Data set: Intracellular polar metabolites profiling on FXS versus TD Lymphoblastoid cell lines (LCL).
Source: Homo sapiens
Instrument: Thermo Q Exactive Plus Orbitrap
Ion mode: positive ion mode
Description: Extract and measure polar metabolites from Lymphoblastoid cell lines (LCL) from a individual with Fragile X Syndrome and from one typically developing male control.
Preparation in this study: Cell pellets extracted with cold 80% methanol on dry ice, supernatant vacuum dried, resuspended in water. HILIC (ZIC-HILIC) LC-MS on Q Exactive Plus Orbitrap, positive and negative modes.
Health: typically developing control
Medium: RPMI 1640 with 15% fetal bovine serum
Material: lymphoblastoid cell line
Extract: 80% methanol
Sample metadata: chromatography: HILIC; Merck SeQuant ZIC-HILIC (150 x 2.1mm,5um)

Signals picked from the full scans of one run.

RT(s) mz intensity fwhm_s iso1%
6 74.097 4.4e6 29 -
10 116.071 4.8e5 19 -
16 118.086 2.5e6 10 -
16 104.071 4.8e5 10 -
18 86.097 1.1e7 7 -
26 104.107 3.1e7 28 -
26 116.071 4.9e5 42 -
28 124.040 1.1e6 221 -
36 88.076 1.9e6 36 -
38 74.097 3.1e6 22 -
39 118.086 3.1e6 25 -
39 104.071 5.5e5 7 -
47 86.097 1.2e7 25 -
48 118.086 2.5e6 6 -
48 123.055 1.2e6 13 -
50 74.097 3.3e6 17 -
50 88.076 1.8e6 10 -
51 86.097 8.8e6 7 -
51 157.170 6.7e5 38 -
55 104.107 3.4e7 19 -
55 87.100 6.7e5 13 -
60 123.055 1.1e6 7 -
61 86.097 1.2e7 17 -
63 144.982 9.1e6 9 4
66 123.055 1.2e6 10 -
70 104.107 2.0e7 4 -
76 104.107 2.6e7 7 -
76 74.097 3.4e6 22 -
76 123.056 1.2e6 10 -
77 144.982 5.6e6 7 4
79 86.097 9.5e6 7 -
82 74.097 3.3e6 15 -
83 168.069 1.6e6 6 -
83 206.025 4.4e5 6 -
90 104.107 5.6e7 19 -
90 86.097 2.4e7 9 5
90 102.092 5.5e6 70 -
90 118.087 4.8e6 38 -
90 118.123 3.0e6 12 -
90 71.074 5.3e5 9 -
